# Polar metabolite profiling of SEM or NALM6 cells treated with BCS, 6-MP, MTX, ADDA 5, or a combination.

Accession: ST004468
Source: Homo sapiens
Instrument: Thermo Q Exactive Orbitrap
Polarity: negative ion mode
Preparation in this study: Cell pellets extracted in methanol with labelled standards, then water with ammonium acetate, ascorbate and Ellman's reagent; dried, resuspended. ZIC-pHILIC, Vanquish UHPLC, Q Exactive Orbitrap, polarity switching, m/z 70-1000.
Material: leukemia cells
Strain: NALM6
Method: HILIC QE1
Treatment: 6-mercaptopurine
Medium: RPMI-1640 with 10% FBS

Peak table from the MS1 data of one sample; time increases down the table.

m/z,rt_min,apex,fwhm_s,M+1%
171.007,7.84,6.1e5,5,-
445.044,7.84,6.0e5,5,-
578.949,7.84,6.0e5,4,-
185.987,7.84,5.9e5,8,-
377.074,7.84,5.9e5,5,-
171.030,7.84,5.7e5,6,-
171.041,7.84,5.6e5,6,-
153.019,7.84,5.6e5,8,-
469.101,7.84,5.5e5,4,-
248.078,7.84,5.4e5,4,-
139.051,7.84,5.4e5,8,-
260.993,7.84,5.3e5,5,-
98.025,7.84,5.2e5,6,-
183.013,7.84,5.1e5,10,-
179.056,7.84,5.1e5,10,-
334.047,7.84,4.9e5,6,-
275.014,7.84,4.8e5,8,-
125.036,7.84,4.7e5,6,-
174.041,7.84,4.6e5,5,-
156.030,7.84,4.6e5,6,-
170.046,7.84,4.6e5,8,-
349.998,7.84,4.6e5,3,-
123.056,7.84,4.6e5,8,-
152.035,7.84,4.4e5,8,-
394.992,7.84,4.4e5,6,-
294.083,7.84,4.4e5,5,-
165.031,7.84,4.4e5,8,-
199.025,7.84,4.3e5,5,-
293.052,7.84,4.3e5,6,-
164.057,7.84,4.2e5,6,-
193.008,7.84,4.2e5,8,-
245.078,7.84,4.1e5,5,-
212.075,7.84,4.0e5,8,-
222.999,7.84,4.0e5,5,-
303.036,7.84,4.0e5,5,-
139.015,7.84,3.9e5,8,-
407.084,7.84,3.9e5,6,-
415.100,7.84,3.9e5,4,-
381.049,7.84,3.8e5,5,-
363.094,7.84,3.8e5,4,-
318.096,7.84,3.8e5,4,-
362.042,7.84,3.8e5,5,-
377.054,7.84,3.8e5,5,-
257.982,7.87,5.9e6,5,14
563.949,7.87,5.2e6,5,26
138.020,7.87,4.8e6,24,6
163.025,7.87,4.3e6,8,-
101.024,7.87,4.1e6,6,-
99.009,7.87,4.0e6,8,-
331.072,7.87,3.6e6,5,10
208.986,7.87,3.6e6,8,-
217.047,7.87,3.0e6,6,-
307.048,7.87,2.7e6,5,18
89.025,7.87,2.6e6,8,-
335.063,7.87,2.5e6,5,23
106.996,7.87,2.3e6,6,-
249.062,7.87,2.3e6,5,12
255.993,7.87,2.2e6,5,-
391.034,7.87,2.1e6,5,16
335.043,7.87,2.1e6,5,11
247.046,7.87,1.9e6,5,-
209.030,7.87,1.8e6,6,-
349.059,7.87,1.8e6,3,18
85.030,7.87,1.8e6,6,-
382.966,7.87,1.7e6,5,-
192.023,7.87,1.7e6,6,-
133.014,7.87,1.7e6,8,-
166.999,7.87,1.6e6,6,-
203.020,7.87,1.5e6,6,-
71.014,7.87,1.5e6,6,-
113.025,7.87,1.5e6,6,-
383.065,7.87,1.5e6,5,15
119.035,7.87,1.4e6,6,-
138.986,7.87,1.4e6,8,-
333.028,7.87,1.4e6,5,-
277.057,7.87,1.3e6,5,-
155.993,7.87,1.3e6,8,-
210.983,7.87,1.2e6,8,-
363.038,7.87,1.2e6,5,-
266.088,7.87,1.2e6,5,-
302.052,7.87,1.2e6,5,-
233.067,7.87,1.1e6,5,-
167.044,7.87,1.1e6,8,-
419.065,7.87,1.0e6,6,-
136.040,7.87,1.0e6,10,-
229.977,7.87,1.0e6,5,-
170.009,7.87,9.6e5,10,-
235.046,7.87,9.5e5,5,-
231.051,7.87,9.2e5,5,-
226.013,7.87,8.9e5,5,-
319.048,7.87,8.9e5,5,-
206.031,7.87,8.7e5,6,-
351.038,7.87,8.6e5,5,-
283.987,7.87,8.2e5,5,-
249.025,7.87,8.1e5,5,-
217.030,7.87,7.8e5,6,-
271.058,7.87,7.7e5,8,-
201.041,7.87,7.6e5,8,-
306.052,7.87,7.6e5,6,-
167.004,7.87,7.4e5,8,-
274.057,7.87,7.4e5,6,-
276.988,7.87,7.3e5,5,-
195.051,7.87,7.1e5,6,-
100.041,7.87,6.6e5,6,-
320.965,7.87,6.5e5,5,-
293.176,7.87,6.4e5,5,-
83.014,7.87,6.4e5,6,-
251.077,7.87,6.4e5,5,-
431.077,7.87,6.3e5,6,-
454.057,7.87,6.1e5,5,-
83.025,7.87,6.0e5,6,-
371.046,7.87,5.9e5,6,-
154.981,7.87,5.8e5,13,-
144.030,7.87,5.7e5,8,-
361.023,7.87,5.7e5,6,-
321.047,7.87,5.6e5,5,-
229.036,7.87,5.6e5,5,-
390.037,7.87,5.5e5,5,-
350.976,7.87,5.4e5,5,-
355.052,7.87,5.3e5,5,-
200.998,7.87,5.2e5,16,-
116.983,7.87,5.2e5,6,-
191.037,7.87,5.0e5,6,-
259.046,7.87,4.9e5,4,-
162.041,7.87,4.9e5,6,-
166.054,7.87,4.9e5,6,-
380.065,7.87,4.9e5,6,-
216.993,7.87,4.7e5,6,-
246.062,7.87,4.6e5,5,-
304.068,7.87,4.4e5,6,-
407.064,7.87,4.4e5,5,-
305.033,7.87,4.3e5,6,-
272.089,7.87,4.3e5,5,-
321.985,7.87,4.2e5,6,-
351.495,7.87,4.1e5,6,62
472.056,7.87,4.0e5,6,-
325.998,7.87,4.0e5,6,-
348.062,7.87,4.0e5,6,-
184.025,7.87,3.9e5,10,-
319.079,7.87,3.9e5,5,-
295.067,7.87,3.9e5,5,-
279.053,7.87,3.9e5,6,-
124.040,7.87,3.8e5,8,-
111.020,7.87,3.8e5,6,-
353.037,7.87,3.8e5,6,-
248.974,7.87,3.7e5,5,-
212.057,7.87,3.7e5,6,-
365.975,7.87,3.7e5,5,-
269.015,7.87,3.7e5,8,-
118.015,7.87,3.7e5,6,-
174.017,7.92,2.0e6,6,-
358.047,8.00,5.1e6,3,-
245.030,8.00,4.9e6,3,9
217.047,8.00,4.4e6,5,-
374.042,8.00,4.3e6,3,-
111.009,8.00,4.0e6,6,-
174.963,8.00,2.6e6,10,-
127.051,8.00,2.6e6,15,-
126.003,8.00,2.6e6,5,-
322.022,8.00,2.5e6,3,2
385.063,8.00,2.3e6,3,-
393.049,8.00,2.1e6,4,-
317.032,8.00,1.7e6,4,-
229.977,8.00,1.4e6,3,-
247.046,8.00,1.4e6,4,-
278.999,8.00,1.3e6,4,-
456.025,8.00,1.3e6,4,21
364.991,8.00,1.3e6,4,-
335.063,8.00,1.2e6,4,-
189.004,8.00,1.2e6,6,-
261.062,8.00,1.1e6,4,-
337.042,8.00,1.1e6,4,-
231.062,8.00,9.8e5,4,-
276.987,8.00,9.3e5,4,-
277.057,8.00,9.1e5,4,-
271.005,8.00,9.1e5,4,-
382.965,8.00,9.0e5,4,35
426.938,8.00,8.6e5,4,-
387.039,8.00,8.6e5,4,-
109.041,8.00,8.4e5,15,-
260.993,8.00,7.9e5,4,-
258.986,8.00,7.8e5,4,-
281.471,8.00,7.7e5,4,-
255.233,8.00,7.7e5,6,-
339.058,8.00,7.5e5,4,-
235.046,8.00,7.4e5,4,-
449.075,8.00,7.2e5,4,3
345.027,8.00,7.0e5,4,-
347.043,8.00,6.9e5,4,-
334.077,8.00,6.6e5,4,-
389.034,8.00,6.5e5,4,-
392.053,8.00,6.4e5,5,-
393.079,8.00,6.2e5,4,-
361.023,8.00,6.0e5,4,-
364.053,8.00,5.9e5,6,-
231.051,8.00,5.9e5,4,-
429.048,8.00,5.5e5,4,-
379.052,8.00,5.3e5,12,-
303.036,8.00,5.3e5,4,-
275.041,8.00,5.2e5,4,-
247.094,8.00,5.2e5,4,-
291.036,8.00,5.0e5,5,-
283.265,8.00,4.9e5,4,-
233.067,8.00,4.8e5,4,-
319.049,8.00,4.8e5,4,-
475.068,8.00,4.7e5,5,-
351.494,8.00,4.7e5,5,-
242.176,8.00,4.6e5,4,-
322.981,8.00,4.5e5,4,-
432.024,8.00,4.5e5,5,-
272.089,8.00,4.4e5,4,-
341.073,8.00,4.1e5,5,-
362.042,8.00,4.1e5,5,-
316.036,8.00,4.0e5,5,-
461.075,8.00,4.0e5,4,-
293.052,8.00,3.8e5,6,-
229.036,8.00,3.8e5,4,-
477.070,8.00,3.7e5,4,-
390.049,8.00,3.7e5,4,7
363.057,8.00,3.7e5,4,-
245.972,8.03,5.6e5,5,-
347.026,8.03,5.5e5,5,-
175.037,8.08,4.1e6,8,-
258.985,8.08,1.3e6,5,-
263.002,8.08,8.2e5,5,-
266.089,8.08,7.6e5,5,-
423.080,8.08,5.2e5,5,-
113.025,8.11,5.4e6,5,-
175.035,8.11,5.3e6,5,-
112.988,8.11,4.7e6,5,-
175.013,8.11,3.8e6,10,-
154.999,8.11,1.3e6,11,-
362.993,8.11,6.7e5,5,-
333.047,8.11,5.7e5,4,-
234.992,8.14,1.4e6,5,-
306.986,8.19,5.8e6,4,-
257.982,8.19,5.8e6,4,-
396.961,8.19,3.5e6,4,-
303.466,8.19,2.2e6,4,-
211.002,8.19,2.1e6,10,-
406.009,8.19,2.1e6,4,-
231.062,8.19,1.4e6,4,-
91.727,8.19,1.3e6,6,-
393.014,8.19,1.2e6,11,-
349.042,8.19,1.2e6,8,-
348.057,8.19,1.1e6,4,-
320.063,8.19,1.0e6,4,-
283.264,8.19,1.0e6,5,-
229.977,8.19,9.7e5,4,-
301.044,8.19,9.4e5,5,-
376.042,8.19,8.1e5,4,-
347.026,8.22,5.0e5,8,-
395.969,8.24,5.1e6,3,-
353.993,8.24,3.6e6,6,11
253.002,8.24,2.9e6,4,-
229.976,8.24,9.8e5,4,-
249.062,8.24,8.1e5,4,-
233.030,8.24,7.4e5,4,-
293.052,8.24,5.4e5,5,-
231.051,8.24,4.9e5,4,-
281.470,8.24,4.8e5,5,-
397.110,8.24,4.8e5,5,-
350.048,8.24,4.8e5,4,-
275.041,8.24,4.3e5,5,-
437.020,8.24,4.2e5,5,-
309.916,8.24,4.2e5,5,-
276.987,8.24,4.2e5,4,-
249.026,8.24,4.0e5,5,-
235.046,8.24,4.0e5,5,-
503.079,8.24,3.9e5,8,13
303.967,8.24,3.9e5,5,-
112.988,8.27,6.0e6,14,-
174.963,8.27,4.5e6,10,-
105.019,8.27,3.8e6,10,-
209.030,8.27,3.4e6,6,-
131.046,8.27,1.9e6,13,-
88.988,8.27,1.8e6,21,-
166.014,8.27,7.4e5,8,-
276.072,8.27,6.6e5,5,-
265.020,8.27,6.3e5,5,-
230.068,8.27,6.0e5,5,-
305.052,8.30,2.3e6,4,-
337.089,8.30,2.2e6,4,-
389.014,8.30,1.6e6,6,-
375.003,8.30,1.5e6,15,-
409.099,8.30,1.4e6,4,-
91.728,8.30,1.2e6,6,-
391.033,8.30,9.6e5,4,-
263.002,8.30,9.5e5,5,-
255.233,8.30,8.9e5,6,-
258.985,8.30,8.0e5,4,-
387.038,8.30,5.6e5,4,-
392.053,8.30,5.6e5,5,-
511.062,8.30,5.2e5,5,-
99.009,8.32,6.2e6,24,-
131.035,8.32,3.3e6,5,-
83.014,8.32,3.2e6,6,-
75.009,8.32,2.2e6,6,-
260.993,8.32,2.0e6,5,-
103.004,8.32,1.3e6,6,-
358.047,8.35,5.8e6,3,-
257.982,8.35,5.8e6,3,16
327.048,8.35,5.4e6,9,-
337.089,8.35,3.2e6,3,12
385.063,8.35,2.9e6,10,-
247.046,8.35,2.8e6,4,-
254.992,8.35,2.5e6,4,-
331.072,8.35,2.4e6,4,-
255.063,8.35,2.3e6,4,-
157.014,8.35,1.9e6,18,-
389.014,8.35,1.8e6,4,-
393.049,8.35,1.7e6,3,-
353.062,8.35,1.7e6,5,-
323.062,8.35,1.6e6,7,-
432.061,8.35,1.5e6,8,14
255.233,8.35,1.1e6,6,-
609.935,8.35,1.0e6,4,-
224.044,8.35,7.8e5,5,-
513.121,8.35,7.3e5,5,-
350.976,8.35,6.2e5,5,-
304.463,8.35,6.0e5,5,-
389.034,8.35,5.5e5,7,-
265.021,8.35,5.5e5,4,-
231.051,8.35,5.5e5,5,-
275.014,8.35,5.1e5,8,-
450.089,8.35,5.0e5,5,-
407.044,8.35,4.9e5,5,-
317.032,8.35,4.7e5,4,-
321.066,8.35,4.7e5,6,-
442.045,8.35,4.6e5,5,-
354.996,8.35,4.5e5,4,-
350.073,8.35,4.4e5,5,-
227.068,8.35,4.4e5,5,-
476.051,8.35,4.3e5,14,-
377.999,8.35,4.1e5,8,-
472.056,8.35,3.8e5,11,-
365.037,8.38,3.4e6,3,15
349.042,8.38,3.3e6,3,10
347.026,8.38,3.2e6,4,7
189.004,8.38,3.1e6,5,-
333.047,8.38,1.4e6,4,-
383.047,8.38,8.5e5,5,-
303.036,8.38,8.4e5,5,-
319.031,8.38,4.9e5,5,-
273.025,8.38,4.3e5,5,-
287.041,8.38,3.9e5,5,-
289.020,8.38,3.7e5,6,-
261.073,8.40,4.6e6,3,-
249.062,8.40,4.4e6,3,-
305.052,8.40,3.5e6,5,16
247.046,8.40,3.3e6,3,-
321.047,8.40,3.2e6,3,-
385.063,8.40,2.9e6,3,-
255.063,8.40,2.5e6,3,-
331.072,8.40,2.2e6,3,-
253.002,8.40,2.0e6,4,-
344.060,8.40,1.8e6,4,-
358.091,8.40,1.8e6,3,-
375.003,8.40,1.7e6,4,-
292.068,8.40,1.2e6,3,-
319.079,8.40,1.1e6,8,-
435.079,8.40,9.5e5,3,-
364.991,8.40,9.1e5,3,-
229.977,8.40,8.6e5,5,-
893.222,8.40,8.4e5,10,-
413.067,8.40,8.4e5,4,-
229.047,8.40,7.6e5,5,-
328.051,8.40,7.3e5,8,-
505.065,8.40,6.2e5,5,-
533.061,8.40,5.7e5,3,-
382.063,8.40,5.5e5,8,-
391.089,8.40,5.3e5,11,-
468.101,8.40,5.1e5,6,5
293.176,8.40,5.1e5,8,-
262.057,8.40,4.8e5,4,-
233.030,8.40,4.5e5,4,-
231.062,8.40,4.4e5,6,-
407.083,8.40,4.3e5,5,-
531.977,8.40,4.2e5,5,-
332.063,8.40,4.1e5,13,-
274.057,8.40,3.8e5,6,-
230.067,8.40,3.7e5,4,-
318.047,8.43,5.0e5,6,-
245.972,8.43,4.4e5,5,-
124.988,8.43,3.6e5,8,-
247.046,8.46,4.8e6,5,8
374.042,8.46,4.5e6,5,-
321.047,8.46,4.5e6,5,15
406.009,8.46,4.2e6,8,9
219.051,8.46,3.2e6,8,-
261.073,8.46,2.6e6,8,-
344.060,8.46,2.4e6,5,15
535.127,8.46,2.3e6,4,-
320.063,8.46,2.3e6,10,-
327.048,8.46,2.3e6,3,-
152.060,8.46,2.2e6,10,-
244.059,8.46,2.1e6,5,-
190.036,8.46,2.0e6,18,-
292.068,8.46,2.0e6,3,11
119.035,8.46,1.9e6,13,-
